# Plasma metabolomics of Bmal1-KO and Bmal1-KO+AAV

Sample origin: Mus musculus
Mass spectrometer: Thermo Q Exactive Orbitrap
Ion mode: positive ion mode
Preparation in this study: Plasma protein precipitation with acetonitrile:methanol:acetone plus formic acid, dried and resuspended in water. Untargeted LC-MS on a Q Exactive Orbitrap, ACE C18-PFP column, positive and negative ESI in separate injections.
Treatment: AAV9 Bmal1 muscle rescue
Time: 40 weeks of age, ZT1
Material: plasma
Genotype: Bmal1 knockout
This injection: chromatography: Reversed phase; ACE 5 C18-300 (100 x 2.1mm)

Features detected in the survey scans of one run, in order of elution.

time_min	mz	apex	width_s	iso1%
13.74	84.064	2.6e5	6	-
13.75	288.661	2.1e5	5	-
13.75	317.660	1.1e5	5	27
13.75	297.647	1.2e5	2	-
13.76	276.651	4.8e5	5	28
13.76	478.335	2.8e5	1	-
13.76	268.147	1.7e5	5	-
13.76	81.521	1.1e5	1	-
13.76	297.667	1.1e5	4	-
13.76	975.634	1.5e5	3	56
13.77	297.146	1.3e5	5	-
13.77	81.521	1.4e5	1	-
13.79	84.064	1.9e5	1	-
13.79	82.537	2.2e5	5	-
13.81	90.526	5.5e5	39	-
13.81	82.538	2.3e5	7	-
13.81	81.521	1.7e5	5	-
13.83	281.247	3.0e5	3	18
13.83	240.231	1.0e5	14	17
13.83	84.064	2.3e5	8	-
13.85	140.068	3.3e5	5	6
13.85	102.536	1.1e5	10	-
13.85	829.553	1.3e5	6	46
13.86	125.986	1.3e5	53	-
13.87	540.364	6.2e5	4	29
13.87	828.549	2.6e5	6	-
13.87	89.507	1.4e5	7	-
13.87	239.163	4.5e5	3	15
13.87	95.044	1.3e5	41	-
13.89	99.531	5.2e5	40	-
13.91	255.231	1.9e5	3	18
13.91	81.521	1.4e5	2	-
13.91	89.507	1.4e5	4	-
13.92	279.101	3.2e5	2	19
13.92	560.310	2.6e5	7	-
13.92	289.659	2.0e5	4	-
13.92	541.328	1.5e5	4	44
13.93	522.041	1.1e5	3	-
13.93	288.640	5.4e5	4	32
13.93	302.184	1.1e5	4	42
13.93	280.654	7.0e5	5	29
13.93	289.641	1.7e5	4	53
13.94	84.064	1.9e5	1	-
13.94	89.507	1.4e5	1	-
13.98	204.138	1.0e6	3	14
13.98	327.231	3.9e5	3	25
13.98	302.304	1.2e5	3	20
13.99	573.373	1.6e5	4	24
14.00	572.369	5.4e5	3	-
14.01	504.341	1.5e5	5	28
14.03	389.110	1.9e5	3	35
14.03	371.100	1.5e5	3	37
14.03	81.521	1.4e5	5	-
14.03	506.322	1.3e5	3	28
14.04	548.370	4.3e5	4	32
14.04	82.538	2.2e5	38	-
14.05	284.161	1.2e5	3	22
14.05	151.075	5.7e5	3	9
14.05	122.547	3.5e5	7	-
14.05	81.521	1.5e5	2	-
14.05	266.210	1.4e5	2	19
14.06	209.153	2.2e5	3	-
14.08	241.215	1.7e5	21	-
14.08	167.012	1.9e5	38	-
14.08	151.035	1.1e5	52	-
14.10	600.466	1.6e5	4	39
14.10	237.184	1.2e5	4	-
14.13	81.521	1.3e5	31	-
14.15	556.440	3.6e5	4	32
14.18	508.375	5.8e5	5	30
14.20	570.351	4.9e5	4	32
14.20	372.310	3.0e5	3	-
14.20	89.507	2.1e5	15	-
14.20	327.077	1.3e5	3	25
14.22	512.414	6.2e5	4	31
14.25	249.184	2.0e5	3	18
14.26	261.242	1.6e5	3	18
14.28	89.507	2.3e5	7	-
14.29	468.388	8.4e5	4	28
14.29	532.336	5.4e5	4	-
14.30	533.339	1.5e5	4	-
14.32	221.117	5.0e5	3	13
14.32	277.179	1.8e5	3	18
14.32	242.283	1.2e5	6	-
14.35	424.362	9.7e5	4	25
14.35	213.184	4.4e5	6	15
14.35	195.174	1.5e5	6	15
14.35	429.318	1.1e5	3	23
14.35	407.335	1.1e5	4	21
14.38	259.190	2.0e5	3	14
14.38	185.117	1.2e5	11	-
14.41	163.075	1.1e5	5	-
14.42	536.369	1.9e5	6	29
14.42	329.246	1.3e5	3	-
14.42	482.323	2.6e5	3	26
14.42	195.122	1.8e5	11	-
14.43	219.174	6.7e5	4	16
14.43	380.336	7.9e5	4	23
14.43	363.309	2.8e5	4	25
14.43	261.242	1.3e5	3	15
